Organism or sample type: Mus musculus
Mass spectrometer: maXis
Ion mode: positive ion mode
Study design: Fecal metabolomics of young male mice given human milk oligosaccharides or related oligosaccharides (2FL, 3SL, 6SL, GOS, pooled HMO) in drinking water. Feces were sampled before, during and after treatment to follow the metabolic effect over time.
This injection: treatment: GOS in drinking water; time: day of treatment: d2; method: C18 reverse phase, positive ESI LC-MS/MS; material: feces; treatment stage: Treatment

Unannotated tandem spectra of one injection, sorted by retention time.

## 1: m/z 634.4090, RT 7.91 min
87.0452 / 2
99.0814 / 6
103.0375 / 2
108.0843 / 3
117.0916 / 3
158.9688 / 3
159.1142 / 2
175.1345 / 3
233.1684 / 3
337.2349 / 3
375.1981 / 4
576.7026 / 2
577.3835 / 2
577.7025 / 2
598.3967 / 2
605.4091 / 5
605.9106 / 4
606.4067 / 2
606.4922 / 2
621.4271 / 2
632.7034 / 4
634.4099 / 100

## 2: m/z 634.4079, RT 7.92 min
99.0772 / 1
108.0848 / 1
117.0907 / 2
119.0727 / 1
175.1280 / 1
240.9119 / 1
259.1471 / 1
291.2135 / 2
305.2407 / 2
337.2324 / 2
354.8653 / 1
375.2030 / 1
410.8650 / 1
433.2407 / 2
598.8893 / 2
605.4057 / 5
606.4105 / 2
607.1521 / 1
626.9786 / 1
631.4966 / 1
632.7068 / 2
634.4064 / 100

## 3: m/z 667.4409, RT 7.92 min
103.0404 / 100
115.0753 / 38
117.0902 / 67
175.1333 / 54
191.0927 / 65
289.1299 / 49
347.1685 / 48
447.2866 / 37
462.2355 / 38
463.2433 / 65
523.2830 / 38
579.3357 / 42
580.3364 / 47
627.9054 / 41
634.9171 / 41
637.3684 / 100
663.9222 / 51
664.4037 / 45
664.9115 / 63
665.4058 / 73
665.5005 / 71
665.9189 / 43

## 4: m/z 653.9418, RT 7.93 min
103.0398 / 100
115.0736 / 54
117.0884 / 58
175.1322 / 55
303.1376 / 29
327.2188 / 26
327.2283 / 24
353.2648 / 26
373.1991 / 24
401.2240 / 31
419.2288 / 45
563.3857 / 25
596.0645 / 37
624.9344 / 25
627.4178 / 72
627.9224 / 57
628.4187 / 31
649.9522 / 28
650.4312 / 51
650.5874 / 24
650.6584 / 25
650.9318 / 24

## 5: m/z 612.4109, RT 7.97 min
79.0676 / 5
108.0877 / 10
141.0262 / 5
199.1184 / 5
274.1471 / 5
295.1932 / 4
301.1484 / 8
323.2755 / 4
333.2455 / 5
334.2475 / 5
382.0772 / 5
429.2943 / 4
447.2560 / 4
487.3377 / 5
506.3200 / 5
552.3683 / 5
566.4060 / 5
576.3733 / 6
583.4087 / 8
583.9067 / 7
584.4056 / 5
612.4083 / 100

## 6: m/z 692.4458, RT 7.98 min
108.0870 / 7
117.0954 / 7
131.0718 / 16
161.0971 / 7
203.8733 / 6
288.9327 / 8
361.1852 / 7
391.2032 / 7
544.7227 / 7
627.4315 / 6
635.4269 / 10
656.4354 / 34
656.9384 / 36
657.4457 / 12
657.5450 / 6
657.9417 / 8
663.4404 / 6
670.4407 / 6
689.4379 / 10
689.9307 / 8
690.4437 / 11
692.4446 / 100

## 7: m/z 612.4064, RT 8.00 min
87.0487 / 2
117.0914 / 5
125.0975 / 2
131.0697 / 2
150.0980 / 2
301.1466 / 3
324.3797 / 2
332.0561 / 2
389.2664 / 3
416.2010 / 2
496.3166 / 2
528.6526 / 2
535.1494 / 2
544.0203 / 3
552.3785 / 4
557.0275 / 2
563.3725 / 2
583.4028 / 7
583.8994 / 4
584.4001 / 3
587.3661 / 3
612.4066 / 100

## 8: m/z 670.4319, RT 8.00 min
99.0812 / 6
101.1058 / 5
117.0940 / 5
131.0696 / 9
186.1216 / 5
199.0027 / 5
260.1258 / 6
340.8755 / 5
347.1757 / 7
357.2014 / 5
375.2005 / 7
447.2861 / 7
489.3128 / 5
605.4026 / 5
605.4467 / 5
615.4062 / 5
634.4205 / 47
634.9193 / 33
635.4235 / 11
667.4315 / 13
668.4222 / 8
670.4323 / 100

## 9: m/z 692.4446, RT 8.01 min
99.0850 / 10
131.0702 / 16
137.1386 / 9
190.9502 / 9
262.1594 / 12
277.2147 / 9
331.2219 / 10
349.2256 / 9
351.2263 / 15
361.1914 / 10
443.2064 / 10
535.3288 / 10
568.8730 / 10
645.4125 / 10
656.4339 / 50
656.9393 / 46
657.4388 / 13
657.9407 / 10
663.4253 / 14
689.4382 / 12
689.9161 / 12
692.4405 / 100

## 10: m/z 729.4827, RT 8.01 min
117.0912 / 7
175.1731 / 6
195.1070 / 5
197.1170 / 4
233.1778 / 5
276.1202 / 5
332.1959 / 5
369.2876 / 5
387.2364 / 5
417.2764 / 5
449.3084 / 5
504.2450 / 4
505.3279 / 6
631.8383 / 5
672.9680 / 4
692.9247 / 5
693.4738 / 17
694.4732 / 7
700.4532 / 5
700.9783 / 6
727.4835 / 7
729.4807 / 100

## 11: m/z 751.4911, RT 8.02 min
87.0453 / 2
108.0865 / 2
117.0920 / 5
118.1003 / 2
140.0799 / 2
175.1065 / 2
175.1333 / 3
181.0434 / 2
196.1738 / 2
204.1555 / 2
319.1385 / 3
343.2196 / 3
389.2586 / 3
642.0855 / 2
662.3918 / 2
693.4688 / 2
722.4953 / 8
722.9810 / 3
723.4918 / 2
723.5550 / 2
723.9766 / 2
751.4905 / 100

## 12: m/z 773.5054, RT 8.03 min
108.0886 / 2
117.0965 / 3
144.0844 / 3
157.1008 / 2
157.1263 / 2
173.0789 / 2
175.1362 / 3
197.1161 / 2
233.0656 / 2
233.1800 / 3
273.1900 / 2
363.1700 / 3
389.2639 / 5
460.8156 / 2
595.3450 / 2
625.3975 / 3
650.6473 / 2
653.3908 / 2
740.4543 / 3
744.4876 / 3
744.9907 / 3
773.5057 / 100

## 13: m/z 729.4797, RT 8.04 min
81.0317 / 2
91.0539 / 2
101.1033 / 2
103.0398 / 2
115.0750 / 2
117.0930 / 4
175.1349 / 2
186.1289 / 1
216.1254 / 3
233.1784 / 2
306.2948 / 2
333.1492 / 3
480.2631 / 2
505.3276 / 2
614.2991 / 2
679.1728 / 2
693.4576 / 5
697.7314 / 2
700.4800 / 2
700.9825 / 2
701.4792 / 2
729.4779 / 100

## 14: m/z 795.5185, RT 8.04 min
107.0860 / 5
126.0258 / 5
133.0689 / 5
151.0706 / 5
157.1272 / 6
173.0868 / 5
175.1344 / 8
262.8377 / 6
272.1494 / 5
300.2364 / 5
303.2079 / 5
325.2166 / 7
432.8858 / 6
472.2501 / 5
487.3336 / 5
593.5271 / 6
667.1242 / 6
792.4890 / 6
792.5414 / 5
793.5327 / 8
793.9837 / 5
795.5168 / 100

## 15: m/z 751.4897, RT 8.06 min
87.0470 / 2
99.0853 / 3
103.0400 / 2
115.0792 / 2
117.0923 / 3
175.1303 / 3
233.1749 / 2
313.2048 / 3
325.2107 / 2
331.2146 / 2
371.2471 / 2
377.1788 / 2
389.2678 / 2
469.3719 / 2
483.3166 / 1
484.3223 / 2
667.3959 / 3
694.1166 / 2
722.4875 / 5
722.9793 / 2
749.4896 / 3
751.4910 / 100

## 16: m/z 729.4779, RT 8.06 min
99.0836 / 1
103.0384 / 1
108.0885 / 2
117.0934 / 3
143.1098 / 1
157.1234 / 2
175.1333 / 2
325.2166 / 1
333.1513 / 1
371.2473 / 1
390.8116 / 1
391.2037 / 1
447.2962 / 1
449.2383 / 1
455.1732 / 1
585.3547 / 1
674.4308 / 1
700.4719 / 2
700.9765 / 3
701.4734 / 2
701.9915 / 1
729.4771 / 100

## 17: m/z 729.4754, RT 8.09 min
108.0855 / 2
117.0907 / 2
167.1331 / 1
175.1319 / 2
177.1157 / 2
303.2357 / 1
331.2093 / 1
333.1494 / 1
391.1992 / 3
447.2977 / 1
507.2843 / 1
563.3712 / 1
669.4465 / 1
681.3984 / 1
693.9646 / 1
700.4697 / 4
700.6032 / 1
700.9678 / 1
701.4658 / 2
701.9656 / 1
723.6476 / 1
729.4745 / 100

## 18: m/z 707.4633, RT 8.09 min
89.0613 / 1
108.0877 / 2
117.0905 / 2
215.1085 / 1
233.1782 / 1
289.1400 / 1
325.2120 / 1
347.1687 / 1
405.2090 / 2
447.2855 / 1
463.2598 / 1
579.3414 / 1
637.3860 / 1
645.0881 / 1
672.4613 / 1
678.4570 / 3
678.9547 / 2
679.4569 / 1
679.9643 / 1
693.2872 / 1
704.4532 / 1
707.4606 / 100

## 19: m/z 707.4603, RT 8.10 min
101.0977 / 1
103.0404 / 2
117.0923 / 3
157.1238 / 1
175.1323 / 1
177.1235 / 1
215.1401 / 1
289.1277 / 1
311.1724 / 1
347.1642 / 2
389.2529 / 1
405.2158 / 1
505.3397 / 1
521.3057 / 1
579.3370 / 1
678.4579 / 4
678.9619 / 3
679.9599 / 1
687.9258 / 1
695.4232 / 1
705.4487 / 1
707.4587 / 100

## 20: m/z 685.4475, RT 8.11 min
103.0401 / 1
108.0894 / 1
115.0772 / 1
117.0914 / 1
155.1048 / 1
157.1248 / 1
303.1417 / 1
313.2026 / 1
343.1718 / 1
361.1858 / 2
389.2542 / 1
419.2277 / 2
464.8197 / 1
477.2769 / 1
589.9830 / 1
656.4485 / 2
656.9388 / 2
657.4504 / 1
682.4579 / 1
683.4597 / 1
683.5029 / 1
685.4468 / 100

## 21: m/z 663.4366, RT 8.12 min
97.0645 / 2
108.0853 / 3
115.0737 / 2
117.0938 / 3
166.1293 / 1
175.1331 / 2
188.0799 / 1
215.1654 / 2
233.1777 / 2
317.1540 / 1
325.2192 / 1
327.2201 / 2
338.2101 / 1
357.1877 / 1
375.2039 / 2
413.2205 / 2
549.3298 / 2
601.7313 / 2
634.4289 / 5
634.9391 / 2
646.7137 / 1
663.4340 / 100

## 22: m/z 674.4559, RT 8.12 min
80.9548 / 28
103.0398 / 65
117.0909 / 70
147.0674 / 28
157.1233 / 34
175.1339 / 28
197.1118 / 26
205.1066 / 34
303.1420 / 28
325.2091 / 29
331.2197 / 26
361.1851 / 100
371.2470 / 31
419.2281 / 71
477.2693 / 79
535.3137 / 41
593.3553 / 73
615.7423 / 32
651.3914 / 85
652.3909 / 68
671.4358 / 62
672.4260 / 27

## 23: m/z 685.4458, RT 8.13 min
87.0440 / 1
87.0630 / 1
117.0928 / 1
175.1294 / 1
186.1227 / 1
205.1058 / 1
238.1225 / 1
295.1982 / 1
303.1408 / 2
325.2089 / 1
343.1702 / 1
361.1854 / 3
477.2739 / 1
536.3152 / 1
594.3536 / 1
649.9213 / 1
652.4020 / 1
656.4393 / 3
656.9476 / 1
657.4470 / 1
683.4354 / 1
685.4456 / 100

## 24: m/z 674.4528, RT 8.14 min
103.0406 / 81
115.0733 / 45
117.0919 / 97
157.1215 / 33
173.0852 / 32
197.1170 / 34
255.1722 / 39
263.1591 / 44
313.1990 / 33
361.1816 / 76
362.1856 / 35
419.2216 / 92
420.2282 / 43
477.2695 / 100
535.3105 / 38
591.3314 / 38
593.3555 / 58
594.3508 / 45
649.3784 / 37
651.3947 / 98
671.4296 / 90
672.4119 / 62

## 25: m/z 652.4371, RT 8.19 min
103.0399 / 99
117.0891 / 56
175.1293 / 80
179.1122 / 40
255.1526 / 58
273.1731 / 37
375.1957 / 100
417.2485 / 43
433.2415 / 92
435.2449 / 39
491.2818 / 84
549.3275 / 50
583.3951 / 38
596.0456 / 50
596.3936 / 57
596.7211 / 54
607.3696 / 64
619.3921 / 71
619.9187 / 52
620.5394 / 38
649.8964 / 38
650.4100 / 54

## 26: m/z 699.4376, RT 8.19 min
99.0852 / 10
128.9578 / 9
164.1000 / 10
191.0979 / 8
226.9533 / 8
325.2103 / 9
329.1713 / 11
352.2618 / 9
447.3051 / 11
497.2380 / 9
612.3864 / 8
614.0494 / 8
637.3788 / 12
640.7559 / 10
662.4662 / 8
663.4244 / 38
663.9308 / 54
664.4371 / 13
696.4271 / 24
697.0027 / 13
697.4358 / 17
699.4412 / 100

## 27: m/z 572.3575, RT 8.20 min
89.0681 / 35
107.0496 / 32
117.0933 / 45
157.0993 / 30
175.1368 / 29
243.9392 / 30
247.0884 / 31
301.1361 / 32
313.1941 / 57
331.2118 / 31
371.2423 / 32
389.2455 / 60
390.2498 / 40
440.7784 / 29
447.2873 / 82
513.0119 / 42
539.3261 / 37
552.6905 / 55
553.0357 / 30
563.3790 / 33
568.0380 / 31
572.3556 / 100

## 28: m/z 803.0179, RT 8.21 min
87.0478 / 3
99.0810 / 3
100.0871 / 3
105.0923 / 2
117.0914 / 4
133.0842 / 2
157.1231 / 4
175.1328 / 3
186.1317 / 2
204.1613 / 3
215.1446 / 2
226.9573 / 2
233.1718 / 4
234.1746 / 3
253.1721 / 2
389.2541 / 2
393.2081 / 2
603.4061 / 3
769.4931 / 4
773.5224 / 5
774.0109 / 3
803.0168 / 100

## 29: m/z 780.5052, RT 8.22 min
57.9922 / 2
79.0712 / 2
103.0380 / 3
108.0838 / 3
117.0510 / 2
117.0912 / 5
133.0855 / 2
137.1069 / 2
159.1466 / 2
186.1248 / 2
233.1731 / 3
296.1815 / 2
303.0982 / 2
313.1989 / 3
322.8575 / 2
435.2141 / 2
585.2182 / 2
668.3944 / 2
678.4316 / 2
725.4321 / 2
751.4904 / 3
780.5016 / 100

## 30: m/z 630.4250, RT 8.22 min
89.0587 / 37
99.0802 / 41
117.0888 / 100
125.0952 / 34
135.1205 / 36
175.0963 / 35
197.1134 / 45
313.1619 / 42
353.2645 / 48
389.2173 / 77
389.2677 / 37
400.8451 / 34
447.2610 / 96
503.3047 / 35
505.3008 / 59
506.3076 / 58
563.3472 / 61
571.3710 / 49
572.3817 / 34
621.3842 / 62
622.3856 / 76
627.3848 / 42
